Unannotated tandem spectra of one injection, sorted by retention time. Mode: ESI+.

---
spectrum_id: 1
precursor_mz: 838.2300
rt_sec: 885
mz_array: [100.1163, 117.0091, 192.9373, 323.1451, 325.2072, 527.7919, 560.5173, 560.5323, 582.9792, 628.7695, 702.6856, 726.0493, 736.5080, 817.9705]
intensity_array: [230, 221, 297, 211, 201, 432, 999, 510, 230, 547, 230, 316, 614, 249]

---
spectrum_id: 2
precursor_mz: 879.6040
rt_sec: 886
mz_array: [173.1282, 253.1568, 539.0774, 565.4147, 572.2774, 609.7277, 610.0641, 636.3887, 641.1539, 683.4545, 692.1233, 727.4960, 852.6417, 879.6046]
intensity_array: [39, 35, 44, 111, 51, 44, 42, 49, 37, 46, 51, 37, 72, 999]

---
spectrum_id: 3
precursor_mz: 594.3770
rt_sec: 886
mz_array: [59.0619, 177.1199, 249.1419, 261.1772, 265.0034, 281.0481, 399.2253, 473.1542, 473.2640, 531.3359, 538.4728, 547.1898, 553.4234, 580.3694]
intensity_array: [999, 311, 270, 270, 256, 324, 283, 351, 527, 256, 513, 297, 540, 337]

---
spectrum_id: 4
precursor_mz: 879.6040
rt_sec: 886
mz_array: [487.3137, 509.5337, 658.4406, 661.0572, 695.4368, 713.5312, 724.4825, 738.5301, 751.7159, 768.8663, 786.5184, 838.9619, 857.2579, 879.5960]
intensity_array: [48, 52, 54, 59, 91, 102, 126, 81, 148, 59, 70, 65, 94, 999]

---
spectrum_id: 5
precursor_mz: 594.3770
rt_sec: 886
mz_array: [99.0856, 100.1099, 101.0557, 178.1104, 213.1168, 219.0015, 223.0622, 233.1766, 281.2921, 465.9191, 479.6647, 507.2227, 509.3087, 572.0450]
intensity_array: [488, 488, 465, 581, 581, 744, 465, 535, 953, 465, 999, 651, 535, 604]

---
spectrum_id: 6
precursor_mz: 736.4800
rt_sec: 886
mz_array: [191.1199, 289.2043, 292.2321, 330.2235, 544.5300, 659.4647, 691.5272, 700.4429, 707.7970, 708.4591, 715.9409, 731.5048, 734.8595, 736.4894]
intensity_array: [32, 46, 28, 27, 49, 53, 87, 28, 32, 97, 34, 54, 28, 999]

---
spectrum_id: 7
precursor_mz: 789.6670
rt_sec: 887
mz_array: [100.1091, 117.0933, 234.1811, 235.1673, 434.2785, 461.9682, 503.4606, 511.3205, 616.9021, 693.1996, 716.6001, 727.6536, 741.4665, 789.6760]
intensity_array: [514, 724, 561, 841, 514, 654, 865, 514, 631, 654, 584, 537, 654, 999]

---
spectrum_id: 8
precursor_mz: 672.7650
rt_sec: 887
mz_array: [288.1073, 417.2739, 419.2638, 460.2968, 521.3229, 523.2750, 590.3901, 614.5215, 628.4258, 644.4601, 644.7557, 648.7736, 649.1123, 672.7594]
intensity_array: [626, 303, 262, 252, 282, 262, 222, 313, 242, 999, 272, 272, 222, 367]

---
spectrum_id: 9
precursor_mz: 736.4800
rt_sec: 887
mz_array: [59.0502, 105.1178, 139.1242, 173.1274, 173.1537, 215.1583, 269.2502, 363.1802, 387.1700, 391.1840, 463.8133, 570.3803, 590.4843, 624.0914]
intensity_array: [468, 375, 390, 343, 375, 312, 328, 390, 375, 328, 343, 827, 999, 328]

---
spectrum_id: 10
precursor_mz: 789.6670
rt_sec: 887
mz_array: [277.9167, 497.8114, 590.9237, 610.0721, 634.3459, 640.5533, 643.4062, 643.4314, 676.8726, 733.4465, 736.8341, 761.5217, 762.1818, 789.6752]
intensity_array: [454, 454, 999, 863, 522, 545, 726, 500, 545, 522, 568, 522, 704, 954]

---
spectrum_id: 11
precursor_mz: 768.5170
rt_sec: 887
mz_array: [177.1140, 211.0880, 222.1528, 234.1873, 327.3251, 410.7563, 610.0793, 610.4000, 635.4481, 727.4725, 727.5160, 731.6178, 764.4927, 768.5110]
intensity_array: [311, 201, 201, 999, 201, 201, 227, 353, 235, 344, 621, 420, 319, 512]

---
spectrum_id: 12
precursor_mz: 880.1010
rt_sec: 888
mz_array: [108.0859, 108.0940, 175.1338, 302.9044, 325.9950, 342.2733, 389.2607, 584.4474, 621.4269, 621.4431, 761.3705, 806.2955, 813.5067, 880.1005]
intensity_array: [63, 118, 33, 48, 41, 39, 57, 36, 34, 69, 36, 98, 33, 999]

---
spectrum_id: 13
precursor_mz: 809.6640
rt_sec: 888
mz_array: [214.1665, 233.1768, 272.2039, 273.0944, 452.7811, 527.3522, 630.1373, 638.4240, 709.4773, 724.7632, 758.5886, 788.4894, 795.1375, 801.5401]
intensity_array: [999, 413, 500, 448, 431, 534, 396, 482, 620, 448, 465, 431, 654, 413]

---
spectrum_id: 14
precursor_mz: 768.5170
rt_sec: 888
mz_array: [175.1307, 233.1766, 240.1661, 371.7440, 403.2493, 410.2691, 417.7784, 491.2640, 560.3697, 604.8460, 697.6926, 707.9819, 729.9855, 737.5130]
intensity_array: [599, 745, 587, 999, 619, 539, 666, 476, 507, 523, 602, 904, 856, 491]

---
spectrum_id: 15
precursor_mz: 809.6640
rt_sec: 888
mz_array: [115.1146, 283.2976, 335.2792, 466.1056, 559.4874, 585.3648, 592.9910, 630.1024, 673.4317, 706.7983, 726.4619, 750.6902, 783.5578, 790.6237]
intensity_array: [768, 365, 480, 403, 384, 961, 999, 384, 480, 442, 826, 845, 365, 595]

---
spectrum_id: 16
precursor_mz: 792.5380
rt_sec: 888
mz_array: [175.1330, 233.1772, 316.2035, 375.2491, 396.3890, 447.9381, 629.1047, 679.4631, 710.4442, 715.4847, 724.4988, 743.2617, 764.5324, 776.2797]
intensity_array: [512, 780, 512, 609, 658, 488, 536, 512, 609, 658, 585, 488, 512, 999]

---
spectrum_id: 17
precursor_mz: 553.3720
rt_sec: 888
mz_array: [90.9777, 98.0935, 177.1084, 221.1005, 263.1939, 264.2020, 275.0941, 313.1823, 313.1991, 316.0789, 327.2093, 402.3048, 494.4661, 512.4438]
intensity_array: [52, 66, 66, 80, 82, 74, 58, 999, 322, 55, 69, 85, 80, 63]

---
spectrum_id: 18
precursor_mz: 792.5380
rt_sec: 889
mz_array: [132.0676, 251.1369, 293.1534, 299.1897, 309.2172, 435.4385, 505.3478, 533.3629, 571.8621, 678.4287, 747.7466, 752.9304, 764.8735, 788.3416]
intensity_array: [515, 247, 432, 999, 309, 278, 247, 587, 319, 340, 494, 237, 319, 268]

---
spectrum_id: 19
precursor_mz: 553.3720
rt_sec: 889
mz_array: [64.9813, 96.0474, 177.1129, 290.1048, 313.1487, 313.1811, 313.2691, 314.1670, 314.1893, 340.3372, 357.2028, 439.4715, 512.4708, 553.3741]
intensity_array: [82, 70, 50, 52, 54, 999, 57, 59, 238, 100, 45, 41, 118, 155]

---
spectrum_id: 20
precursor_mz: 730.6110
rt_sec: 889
mz_array: [137.1130, 345.2244, 385.1858, 397.7655, 409.7641, 472.4171, 524.0038, 556.0820, 560.2451, 607.3757, 607.8074, 628.9593, 667.5729, 707.4001]
intensity_array: [500, 599, 774, 624, 624, 999, 624, 624, 524, 624, 575, 599, 774, 624]

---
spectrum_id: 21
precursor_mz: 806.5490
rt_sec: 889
mz_array: [331.2222, 407.3223, 431.2986, 485.3246, 492.3412, 505.3297, 545.8635, 548.1431, 594.1968, 610.4150, 717.4677, 785.8438, 800.7250, 806.5557]
intensity_array: [6, 11, 8, 6, 6, 8, 7, 10, 6, 8, 11, 7, 8, 999]

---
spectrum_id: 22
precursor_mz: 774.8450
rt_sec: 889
mz_array: [255.1543, 325.9172, 357.3429, 439.7391, 521.4234, 596.0480, 620.3641, 623.9138, 691.9590, 694.9462, 712.6401, 746.4887, 759.2039, 770.8154]
intensity_array: [666, 960, 568, 646, 705, 803, 509, 999, 646, 588, 764, 666, 803, 862]

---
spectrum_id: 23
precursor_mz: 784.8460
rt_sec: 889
mz_array: [88.1107, 367.2719, 447.2811, 447.3101, 541.4222, 591.3715, 611.3935, 646.7968, 667.6175, 724.6509, 745.4619, 757.9071, 767.2362, 784.8544]
intensity_array: [131, 206, 214, 123, 111, 175, 119, 214, 171, 99, 99, 131, 119, 999]

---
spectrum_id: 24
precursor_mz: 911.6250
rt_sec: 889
mz_array: [234.2337, 273.1828, 281.0596, 372.0995, 408.3015, 421.3127, 447.3205, 485.3072, 523.3782, 716.0112, 753.6357, 791.6102, 830.9316, 911.6157]
intensity_array: [110, 47, 34, 71, 34, 31, 37, 41, 34, 31, 36, 40, 36, 999]

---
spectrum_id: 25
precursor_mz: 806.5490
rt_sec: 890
mz_array: [165.1153, 212.9519, 317.1993, 349.8823, 503.3438, 525.3419, 561.5381, 574.4832, 634.4166, 647.7986, 701.4741, 732.7874, 755.4736, 806.5522]
intensity_array: [13, 7, 15, 7, 15, 9, 9, 19, 8, 6, 7, 9, 7, 999]

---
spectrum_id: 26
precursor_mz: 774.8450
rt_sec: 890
mz_array: [157.1067, 230.1331, 236.1622, 355.0710, 479.2729, 487.3082, 545.7062, 605.4466, 620.3927, 628.0897, 723.2617, 752.9763, 755.4996, 774.8512]
intensity_array: [42, 44, 46, 75, 102, 81, 50, 50, 48, 44, 64, 81, 62, 999]

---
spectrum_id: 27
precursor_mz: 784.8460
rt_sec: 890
mz_array: [295.8244, 381.0605, 522.8417, 564.6799, 569.4574, 605.9060, 660.4296, 737.5075, 740.6905, 745.8393, 749.6770, 767.6906, 781.6191, 784.8385]
intensity_array: [209, 280, 310, 161, 143, 143, 179, 197, 167, 173, 191, 257, 203, 999]

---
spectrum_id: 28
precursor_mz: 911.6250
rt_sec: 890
mz_array: [173.1177, 175.1346, 270.7105, 293.2055, 447.2802, 469.0596, 627.4656, 631.9332, 737.1674, 760.5720, 772.2726, 871.0712, 895.9898, 911.6229]
intensity_array: [71, 113, 250, 55, 62, 64, 73, 55, 100, 64, 62, 82, 62, 999]

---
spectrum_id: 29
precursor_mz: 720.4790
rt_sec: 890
mz_array: [115.0810, 157.1185, 307.1411, 323.6787, 359.2062, 373.2552, 429.2947, 432.7811, 450.8714, 460.0326, 519.8312, 583.3867, 678.9561, 720.4730]
intensity_array: [999, 470, 549, 411, 490, 627, 450, 490, 470, 509, 431, 431, 568, 804]

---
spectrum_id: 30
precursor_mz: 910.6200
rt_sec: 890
mz_array: [220.7942, 253.0562, 262.2250, 310.6975, 357.0658, 543.8580, 637.4618, 669.4976, 761.5303, 776.6882, 813.5867, 835.7905, 874.5999, 910.6179]
intensity_array: [139, 34, 45, 34, 39, 32, 28, 43, 50, 34, 27, 41, 60, 999]

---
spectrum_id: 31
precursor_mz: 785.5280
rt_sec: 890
mz_array: [117.0949, 345.1724, 408.7516, 463.2786, 468.2981, 496.3264, 505.3676, 592.3994, 599.8768, 618.2683, 700.9471, 701.4235, 783.6902, 785.5286]
intensity_array: [67, 64, 76, 58, 61, 179, 76, 79, 61, 113, 58, 79, 61, 999]

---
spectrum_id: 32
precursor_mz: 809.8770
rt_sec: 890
mz_array: [97.1058, 185.1209, 477.0627, 505.3733, 543.3393, 598.1056, 638.4138, 639.4536, 677.9492, 685.4770, 728.4839, 765.6509, 780.8432, 809.8707]
intensity_array: [172, 179, 284, 185, 602, 225, 225, 232, 179, 218, 165, 232, 218, 999]

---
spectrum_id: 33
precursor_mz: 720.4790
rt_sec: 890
mz_array: [96.8652, 115.0725, 157.0981, 239.1730, 351.7372, 357.2307, 379.2203, 432.2651, 448.2866, 490.7890, 520.2752, 598.3135, 643.4274, 685.4466]
intensity_array: [577, 655, 609, 312, 609, 999, 437, 437, 328, 328, 515, 390, 453, 312]

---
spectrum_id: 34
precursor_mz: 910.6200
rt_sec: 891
mz_array: [215.1449, 282.0610, 335.2236, 357.0325, 373.0898, 445.1220, 585.4525, 602.4247, 628.3335, 672.4650, 714.4944, 778.5723, 866.5133, 910.6083]
intensity_array: [21, 27, 23, 33, 23, 37, 24, 33, 22, 22, 21, 26, 23, 999]

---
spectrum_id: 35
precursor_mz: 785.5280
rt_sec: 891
mz_array: [117.0800, 311.3311, 427.8282, 466.2692, 483.3463, 504.0959, 563.3868, 564.0506, 591.1879, 629.7575, 684.4578, 731.8182, 745.5146, 785.5307]
intensity_array: [54, 60, 81, 53, 50, 57, 98, 57, 57, 65, 67, 57, 105, 999]

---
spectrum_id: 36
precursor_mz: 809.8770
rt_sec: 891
mz_array: [227.1229, 326.9670, 385.2466, 449.3035, 470.1603, 487.3418, 492.3792, 569.8713, 592.3666, 665.4594, 677.4060, 700.4719, 712.1255, 809.8834]
intensity_array: [60, 64, 69, 46, 44, 100, 50, 52, 60, 146, 44, 79, 50, 999]

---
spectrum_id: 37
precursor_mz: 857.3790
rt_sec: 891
mz_array: [117.0930, 398.3024, 482.2895, 523.8198, 571.1053, 679.4357, 687.1926, 706.7984, 735.5231, 788.8132, 808.4927, 809.7470, 815.9711, 841.7822]
intensity_array: [277, 388, 277, 291, 277, 430, 305, 999, 624, 388, 319, 555, 416, 347]

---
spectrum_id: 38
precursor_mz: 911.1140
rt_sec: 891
mz_array: [117.0881, 215.1422, 273.0275, 297.0927, 416.2917, 521.6125, 524.7514, 568.9515, 697.4688, 741.5124, 830.9858, 843.7349, 883.4730, 911.1124]
intensity_array: [40, 37, 42, 45, 50, 44, 64, 55, 45, 79, 44, 65, 40, 999]

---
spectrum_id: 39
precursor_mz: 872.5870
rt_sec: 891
mz_array: [97.0584, 100.1140, 444.8266, 479.3429, 590.4264, 633.5389, 665.4737, 707.1307, 728.7367, 759.4612, 766.5187, 829.0191, 863.5933, 872.5839]
intensity_array: [55, 55, 57, 80, 55, 50, 48, 50, 66, 62, 126, 53, 48, 999]

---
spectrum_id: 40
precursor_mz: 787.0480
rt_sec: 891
mz_array: [115.0779, 142.0543, 205.0483, 223.1413, 233.1760, 253.1535, 449.3047, 467.2867, 555.1179, 609.7491, 702.0276, 728.6102, 736.4680, 758.5049]
intensity_array: [430, 461, 584, 446, 430, 430, 999, 369, 538, 400, 569, 369, 553, 507]

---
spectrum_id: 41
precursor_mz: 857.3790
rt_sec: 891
mz_array: [95.0941, 173.1531, 272.1765, 416.2482, 630.1027, 673.0319, 685.5001, 738.4145, 757.3027, 801.4648, 806.5331, 817.0875, 821.5903, 838.8936]
intensity_array: [212, 182, 222, 182, 999, 293, 242, 202, 242, 212, 242, 202, 212, 303]

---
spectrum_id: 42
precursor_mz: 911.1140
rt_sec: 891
mz_array: [119.1105, 207.2087, 255.1581, 277.9337, 423.0000, 479.3258, 609.4101, 717.6313, 761.5156, 775.1968, 795.4924, 815.5062, 882.9022, 911.1068]
intensity_array: [83, 48, 78, 67, 57, 67, 164, 48, 86, 81, 89, 48, 48, 999]

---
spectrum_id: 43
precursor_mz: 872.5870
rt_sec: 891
mz_array: [292.2122, 444.9362, 445.0383, 509.1962, 588.3955, 705.3956, 718.1465, 721.1681, 760.7901, 787.6077, 827.8698, 832.5725, 839.0488, 872.5773]
intensity_array: [38, 42, 52, 142, 38, 44, 131, 50, 38, 46, 42, 42, 52, 999]

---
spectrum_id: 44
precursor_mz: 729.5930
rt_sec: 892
mz_array: [74.0974, 115.0807, 175.1374, 313.2063, 436.2645, 459.4049, 524.8673, 530.2410, 531.5804, 533.1192, 591.3936, 629.0009, 699.2337, 729.5890]
intensity_array: [22, 26, 43, 46, 31, 24, 76, 81, 26, 24, 41, 27, 35, 999]

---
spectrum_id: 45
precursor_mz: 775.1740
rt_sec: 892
mz_array: [74.1027, 127.1258, 159.1353, 204.1548, 207.1491, 236.1674, 371.8071, 415.4127, 605.4158, 672.4655, 674.5963, 754.9785, 773.5207, 775.1846]
intensity_array: [47, 58, 54, 52, 157, 78, 63, 57, 115, 55, 52, 42, 49, 999]

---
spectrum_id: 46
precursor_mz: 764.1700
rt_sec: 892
mz_array: [83.0845, 241.0152, 283.0558, 355.0846, 387.1945, 449.0572, 513.5100, 526.9457, 597.3199, 643.8205, 677.0860, 679.5316, 750.7058, 764.1799]
intensity_array: [35, 38, 28, 27, 54, 41, 33, 27, 39, 55, 30, 30, 39, 999]

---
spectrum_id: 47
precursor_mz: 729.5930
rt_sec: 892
mz_array: [157.1225, 175.1410, 215.1658, 311.0789, 366.6806, 458.3779, 462.5029, 465.2976, 505.3263, 537.1742, 621.4111, 640.0469, 650.4233, 714.9534]
intensity_array: [387, 419, 338, 500, 403, 387, 693, 371, 354, 403, 338, 999, 387, 483]

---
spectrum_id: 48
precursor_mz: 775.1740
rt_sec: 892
mz_array: [59.0540, 186.1179, 207.1458, 236.1555, 263.1839, 409.2606, 524.6159, 578.1396, 588.5011, 629.0956, 671.1770, 735.4740, 750.8282, 755.8328]
intensity_array: [333, 258, 483, 354, 258, 354, 354, 268, 397, 430, 376, 483, 559, 999]

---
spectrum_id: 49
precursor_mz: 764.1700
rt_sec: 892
mz_array: [107.9742, 139.0096, 301.1544, 305.1745, 333.7236, 349.2516, 458.9397, 475.8169, 535.4703, 715.7387, 741.1502, 745.0031, 747.7433, 764.1812]
intensity_array: [41, 35, 53, 37, 42, 78, 34, 60, 33, 64, 57, 233, 110, 999]

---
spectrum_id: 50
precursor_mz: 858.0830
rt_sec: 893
mz_array: [197.1586, 465.2637, 511.0177, 609.9404, 614.6352, 628.4208, 682.4448, 774.0356, 776.9594, 779.5212, 815.0176, 820.5161, 829.5760, 858.0897]
intensity_array: [57, 30, 28, 34, 28, 40, 45, 55, 34, 38, 47, 31, 35, 999]

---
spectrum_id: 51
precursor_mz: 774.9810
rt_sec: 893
mz_array: [59.0529, 146.1123, 217.1872, 391.2247, 428.3508, 621.4087, 622.4244, 638.7653, 645.5810, 663.4015, 689.8226, 724.9614, 738.5114, 761.0488]
intensity_array: [894, 920, 841, 710, 683, 999, 683, 736, 683, 657, 657, 683, 657, 789]

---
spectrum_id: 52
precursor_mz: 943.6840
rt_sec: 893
mz_array: [88.0816, 176.1403, 186.1280, 220.1523, 244.1533, 247.1747, 331.2319, 711.8164, 809.8698, 881.6292, 882.1050, 915.5496, 921.6444, 938.9874]
intensity_array: [666, 880, 666, 547, 856, 999, 595, 571, 904, 642, 666, 547, 666, 547]

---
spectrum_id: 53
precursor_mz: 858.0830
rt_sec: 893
mz_array: [185.1720, 233.1748, 551.5161, 594.4355, 602.9265, 604.4894, 659.5203, 665.6560, 711.5358, 746.1779, 809.8599, 811.8589, 838.9224, 858.0845]
intensity_array: [31, 60, 50, 53, 36, 40, 39, 34, 40, 64, 57, 34, 31, 999]

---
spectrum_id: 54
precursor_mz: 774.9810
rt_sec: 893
mz_array: [87.0460, 157.1272, 159.1451, 175.1363, 191.1348, 236.1668, 266.1396, 266.1718, 312.7892, 359.9707, 407.9147, 429.3024, 569.1640, 676.2312]
intensity_array: [757, 394, 999, 530, 424, 500, 454, 379, 394, 454, 379, 424, 439, 394]

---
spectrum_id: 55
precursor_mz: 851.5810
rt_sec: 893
mz_array: [233.1786, 261.7188, 313.2599, 400.2642, 422.1784, 430.2943, 523.8270, 607.4432, 638.1003, 680.3187, 745.5042, 767.1710, 823.5370, 851.5873]
intensity_array: [139, 91, 96, 68, 77, 65, 71, 71, 105, 71, 122, 77, 128, 999]

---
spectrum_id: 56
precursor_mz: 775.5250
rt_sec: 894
mz_array: [176.0652, 178.1217, 186.1219, 275.9891, 352.2519, 424.7715, 467.3478, 487.4906, 536.4565, 582.5497, 597.3657, 652.4382, 731.6609, 775.5189]
intensity_array: [43, 85, 46, 81, 61, 106, 43, 50, 41, 40, 43, 53, 45, 999]

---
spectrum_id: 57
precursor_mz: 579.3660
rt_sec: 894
mz_array: [148.9611, 257.1960, 301.0710, 313.1632, 334.1712, 399.2612, 537.2488]
intensity_array: [488, 418, 418, 999, 511, 465, 418]

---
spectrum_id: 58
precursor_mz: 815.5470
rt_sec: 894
mz_array: [59.0482, 181.0588, 285.8503, 409.2704, 469.7758, 509.3632, 530.8526, 726.7435, 738.5034, 755.5037, 757.5378, 793.8492, 794.1931, 815.5515]
intensity_array: [105, 49, 112, 81, 51, 47, 77, 119, 51, 54, 140, 51, 163, 999]

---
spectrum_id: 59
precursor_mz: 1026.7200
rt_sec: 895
mz_array: [320.7378, 369.3774, 437.1729, 601.4083, 681.0572, 711.4539, 711.6287, 725.8430, 832.9857, 838.9007, 932.1472, 983.6530, 983.7061, 1009.8173]
intensity_array: [666, 666, 605, 757, 757, 727, 847, 575, 847, 999, 878, 666, 817, 605]

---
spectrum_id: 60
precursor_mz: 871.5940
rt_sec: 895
mz_array: [100.1101, 132.0943, 475.3290, 485.8009, 593.5117, 602.4501, 622.4263, 706.5117, 755.6100, 779.4833, 791.4766, 811.8097, 839.2081, 854.9775]
intensity_array: [512, 538, 999, 845, 717, 563, 615, 666, 819, 538, 717, 538, 563, 640]

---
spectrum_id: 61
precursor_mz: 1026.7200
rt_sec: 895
mz_array: [415.1907, 461.7894, 529.4914, 547.5242, 553.4211, 700.9954, 788.7720, 848.5717, 890.3619, 942.4515, 995.7448, 998.9957, 1018.2537, 1026.7058]
intensity_array: [28, 48, 28, 35, 31, 29, 32, 29, 34, 35, 29, 31, 34, 999]

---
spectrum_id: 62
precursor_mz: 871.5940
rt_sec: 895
mz_array: [195.1338, 291.2210, 307.0464, 385.3619, 547.3712, 608.5861, 640.9291, 715.9753, 731.9826, 737.9932, 745.4836, 787.6650, 824.5631, 844.2224]
intensity_array: [487, 658, 633, 487, 682, 585, 536, 511, 999, 511, 633, 706, 877, 609]

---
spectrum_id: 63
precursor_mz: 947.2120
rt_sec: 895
mz_array: [233.1786, 273.1604, 281.0516, 291.2078, 367.3132, 427.9484, 429.0909, 500.3307, 505.3352, 711.4839, 770.9843, 819.5620, 864.8774, 866.9731]
intensity_array: [666, 500, 416, 416, 416, 520, 416, 416, 416, 416, 999, 520, 520, 541]

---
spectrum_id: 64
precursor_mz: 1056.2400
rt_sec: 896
mz_array: [97.0639, 232.1967, 613.2370, 770.8893, 777.9235, 802.9206, 835.9697, 892.8721, 929.2344, 968.7432, 1027.7323, 1056.2311]
intensity_array: [54, 44, 36, 36, 38, 42, 34, 46, 50, 40, 34, 999]

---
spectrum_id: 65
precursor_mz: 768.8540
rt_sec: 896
mz_array: [99.0870, 150.0971, 195.1150, 243.1781, 342.0279, 389.2413, 389.7347, 411.3435, 418.2472, 460.3004, 468.4169, 505.3032, 601.3433, 742.1774]
intensity_array: [999, 329, 400, 317, 470, 329, 376, 400, 317, 282, 306, 306, 376, 940]

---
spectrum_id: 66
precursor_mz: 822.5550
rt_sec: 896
mz_array: [157.9978, 323.2590, 337.2098, 372.2398, 425.1749, 440.9778, 448.2957, 464.9416, 465.7858, 628.7569, 680.4084, 759.5518, 780.5078, 822.5641]
intensity_array: [151, 142, 105, 101, 142, 110, 105, 110, 115, 238, 101, 183, 105, 999]

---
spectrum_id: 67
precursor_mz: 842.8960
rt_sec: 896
mz_array: [156.1823, 219.0079, 287.8394, 395.2481, 571.2720, 662.4739, 677.4142, 709.4679, 753.5125, 810.2144, 818.5366, 823.3244, 825.2631, 842.8981]
intensity_array: [63, 61, 71, 66, 51, 91, 63, 68, 68, 51, 107, 66, 53, 999]

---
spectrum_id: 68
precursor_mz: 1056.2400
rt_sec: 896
mz_array: [175.0295, 535.9391, 610.4941, 701.7585, 783.3790, 792.3968, 835.5575, 847.1273, 930.2201, 939.1474, 989.7744, 1033.2836, 1049.6552, 1056.2246]
intensity_array: [23, 30, 20, 36, 19, 22, 20, 19, 32, 35, 31, 19, 26, 999]

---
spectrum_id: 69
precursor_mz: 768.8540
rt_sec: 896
mz_array: [59.0479, 234.8117, 360.7232, 409.2780, 463.2990, 534.3488, 592.4454, 637.8553, 680.9489, 692.4572, 707.2125, 727.5128, 741.1588, 743.3630]
intensity_array: [385, 442, 671, 500, 385, 714, 999, 400, 742, 385, 442, 371, 585, 414]

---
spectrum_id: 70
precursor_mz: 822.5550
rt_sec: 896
mz_array: [369.3017, 376.8482, 454.1288, 507.0140, 511.3144, 548.3392, 567.9064, 635.4191, 644.4422, 672.3298, 680.4729, 804.5048, 817.5386, 822.5521]
intensity_array: [163, 213, 213, 441, 172, 188, 213, 204, 213, 335, 172, 180, 172, 999]

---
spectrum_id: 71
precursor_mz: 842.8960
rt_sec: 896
mz_array: [179.0519, 233.1761, 290.1328, 428.8690, 438.2840, 530.4176, 582.4368, 631.6719, 687.4452, 754.5790, 762.6083, 801.0118, 801.5075, 842.8975]
intensity_array: [90, 119, 129, 303, 129, 114, 104, 244, 90, 99, 90, 99, 189, 999]

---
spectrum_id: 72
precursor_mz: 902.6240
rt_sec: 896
mz_array: [208.1305, 251.0646, 301.2220, 377.2076, 533.3516, 559.3506, 615.4937, 628.0216, 679.4512, 781.5445, 811.7230, 835.4903, 857.7255, 902.6371]
intensity_array: [44, 91, 57, 57, 36, 68, 34, 34, 32, 36, 55, 141, 40, 999]

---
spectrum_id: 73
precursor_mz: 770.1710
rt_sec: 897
mz_array: [174.1277, 255.1449, 295.7094, 370.0452, 423.1360, 449.3045, 463.9936, 522.4734, 539.4152, 658.4406, 671.4388, 679.4573, 743.1782, 770.1785]
intensity_array: [139, 45, 55, 53, 49, 51, 55, 64, 45, 53, 53, 45, 47, 999]

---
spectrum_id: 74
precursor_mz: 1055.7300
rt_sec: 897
mz_array: [299.1440, 356.0684, 371.1097, 483.1317, 535.2606, 688.4725, 713.8664, 750.2696, 761.9069, 848.2403, 931.2269, 992.2977, 1015.3918, 1055.7264]
intensity_array: [49, 51, 56, 49, 74, 51, 64, 46, 51, 49, 51, 69, 77, 999]

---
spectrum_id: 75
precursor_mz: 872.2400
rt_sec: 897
mz_array: [60.0594, 217.0758, 245.0751, 415.0415, 463.4926, 587.3299, 692.1243, 767.0551, 793.5128, 830.9951, 831.6047, 843.9046, 845.5917, 853.5542]
intensity_array: [605, 310, 999, 352, 394, 310, 521, 422, 422, 338, 338, 338, 436, 352]

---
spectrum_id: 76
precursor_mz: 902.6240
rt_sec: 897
mz_array: [413.0887, 443.5127, 523.9531, 532.8411, 664.4379, 699.9778, 727.4371, 742.9155, 796.5654, 821.6559, 834.0135, 844.6443, 854.5696, 902.6218]
intensity_array: [51, 29, 34, 26, 27, 25, 50, 39, 28, 26, 25, 25, 30, 999]

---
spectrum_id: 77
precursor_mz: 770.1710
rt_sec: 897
mz_array: [230.1535, 242.1911, 245.0596, 293.2027, 320.9637, 483.2608, 531.3622, 660.7203, 688.9486, 697.4567, 698.5994, 742.9554, 750.8991, 770.1702]
intensity_array: [197, 67, 105, 82, 112, 119, 109, 102, 105, 70, 75, 137, 102, 999]

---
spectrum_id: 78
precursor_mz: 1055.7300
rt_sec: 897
mz_array: [233.2042, 560.4836, 669.9540, 716.0620, 725.0755, 769.1915, 801.0332, 826.5629, 876.9183, 910.3566, 1027.1924, 1039.2014, 1047.2479, 1055.7241]
intensity_array: [37, 35, 50, 37, 33, 42, 44, 33, 33, 37, 97, 35, 33, 999]

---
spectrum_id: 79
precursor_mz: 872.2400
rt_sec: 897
mz_array: [117.0848, 379.0296, 416.0342, 512.3533, 579.9066, 636.3995, 657.4016, 700.4519, 776.1794, 780.1852, 790.9487, 809.9341, 812.1699, 844.8810]
intensity_array: [333, 318, 333, 378, 409, 454, 333, 606, 454, 333, 500, 575, 999, 363]

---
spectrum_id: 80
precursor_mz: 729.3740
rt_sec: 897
mz_array: [157.1068, 313.2013, 376.2167, 467.3002, 526.4107, 563.4022, 589.5071, 612.6464, 621.4224, 645.4380, 663.6310, 671.1535, 681.4713, 719.2487]
intensity_array: [876, 507, 507, 400, 461, 999, 784, 953, 937, 676, 446, 430, 415, 400]

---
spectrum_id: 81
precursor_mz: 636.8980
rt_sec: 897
mz_array: [101.0606, 103.0691, 259.1021, 310.3183, 373.2285, 491.0337, 499.5477, 525.3701, 556.2263, 579.8294, 595.4579, 597.4590, 601.4969, 609.6164]
intensity_array: [431, 522, 454, 567, 522, 477, 454, 545, 749, 431, 636, 999, 409, 409]

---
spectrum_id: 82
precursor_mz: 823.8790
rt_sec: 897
mz_array: [182.9052, 299.0727, 374.1779, 527.3564, 543.0075, 613.3010, 636.3752, 755.4954, 779.4998, 782.8392, 783.8558, 789.0196, 799.5042, 823.8781]
intensity_array: [131, 120, 163, 114, 212, 114, 179, 131, 120, 120, 305, 207, 114, 999]

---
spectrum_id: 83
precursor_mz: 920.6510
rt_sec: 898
mz_array: [117.0864, 218.1492, 331.2246, 352.7513, 367.2598, 629.0847, 642.1691, 680.4597, 726.5369, 795.5535, 809.2161, 891.9589, 909.6013, 916.4838]
intensity_array: [363, 297, 330, 330, 264, 374, 616, 352, 374, 999, 253, 495, 484, 242]

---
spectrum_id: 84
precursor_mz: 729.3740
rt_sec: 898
mz_array: [115.0778, 116.0757, 117.0927, 192.0397, 240.8808, 256.1588, 459.2742, 515.0829, 621.4218, 622.4344, 661.5613, 677.7996, 711.4739, 727.5306]
intensity_array: [352, 259, 370, 278, 370, 296, 259, 278, 999, 758, 278, 240, 250, 278]

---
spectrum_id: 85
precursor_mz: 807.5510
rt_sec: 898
mz_array: [220.1225, 342.7124, 381.7433, 430.2902, 505.3381, 529.0087, 554.3696, 555.9267, 561.3627, 702.4456, 721.4950, 756.9835, 770.6272, 807.5502]
intensity_array: [260, 281, 510, 999, 364, 271, 603, 416, 531, 427, 312, 312, 759, 871]

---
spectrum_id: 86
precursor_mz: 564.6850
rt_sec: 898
mz_array: [240.1491, 241.1532, 281.1641, 339.0369, 398.4060, 407.1653, 441.7931, 441.8078, 441.8253, 442.8039, 461.6682, 482.9565, 519.2540, 523.4210]
intensity_array: [271, 257, 257, 300, 999, 371, 596, 717, 414, 756, 328, 385, 628, 342]

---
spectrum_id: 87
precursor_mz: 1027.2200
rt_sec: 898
mz_array: [100.1222, 101.0686, 427.4258, 743.2932, 802.5405, 858.8602, 866.5419, 932.1448, 973.3143, 981.2122, 984.8409, 986.9352, 1011.8011, 1027.2186]
intensity_array: [28, 44, 28, 34, 33, 28, 33, 77, 30, 141, 39, 31, 33, 999]

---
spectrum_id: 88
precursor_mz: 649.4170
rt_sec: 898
mz_array: [177.1125, 346.9440, 370.2760, 370.3524, 421.8949, 485.2612, 575.3865, 603.2876, 609.0135, 613.3836, 623.3334, 629.0829, 647.6836, 649.4183]
intensity_array: [98, 112, 130, 112, 102, 429, 177, 135, 140, 107, 121, 116, 102, 999]

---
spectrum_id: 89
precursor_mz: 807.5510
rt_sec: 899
mz_array: [175.1325, 233.1763, 371.2382, 447.2862, 468.3018, 468.8042, 496.3456, 621.4379, 624.0149, 780.2080, 788.0384, 789.0310, 793.1932, 807.5480]
intensity_array: [123, 190, 123, 166, 175, 133, 460, 171, 171, 114, 123, 119, 114, 999]

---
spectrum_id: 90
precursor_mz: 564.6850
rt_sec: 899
mz_array: [107.9628, 187.0706, 217.9629, 225.8845, 239.2391, 250.1595, 330.1742, 362.3696, 383.2800, 441.7940, 441.8167, 443.7999, 483.4535, 537.3124]
intensity_array: [276, 316, 303, 316, 303, 263, 368, 329, 434, 999, 861, 276, 316, 303]

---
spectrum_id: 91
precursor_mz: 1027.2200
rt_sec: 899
mz_array: [313.1366, 528.1489, 563.0463, 575.4944, 620.9776, 686.2026, 772.4846, 819.4902, 907.8502, 937.5522, 983.0151, 985.6150, 999.0002, 1027.2272]
intensity_array: [98, 94, 94, 200, 98, 111, 98, 98, 98, 81, 81, 81, 119, 999]

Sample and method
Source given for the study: cover crops
Preparation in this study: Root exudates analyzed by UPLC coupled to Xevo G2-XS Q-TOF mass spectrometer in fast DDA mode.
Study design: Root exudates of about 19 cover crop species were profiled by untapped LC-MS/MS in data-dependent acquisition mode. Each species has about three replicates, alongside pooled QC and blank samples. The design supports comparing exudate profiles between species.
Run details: material: root exudate
Study: CoverCrop RootExudates LCMS/MS DDA
MassIVE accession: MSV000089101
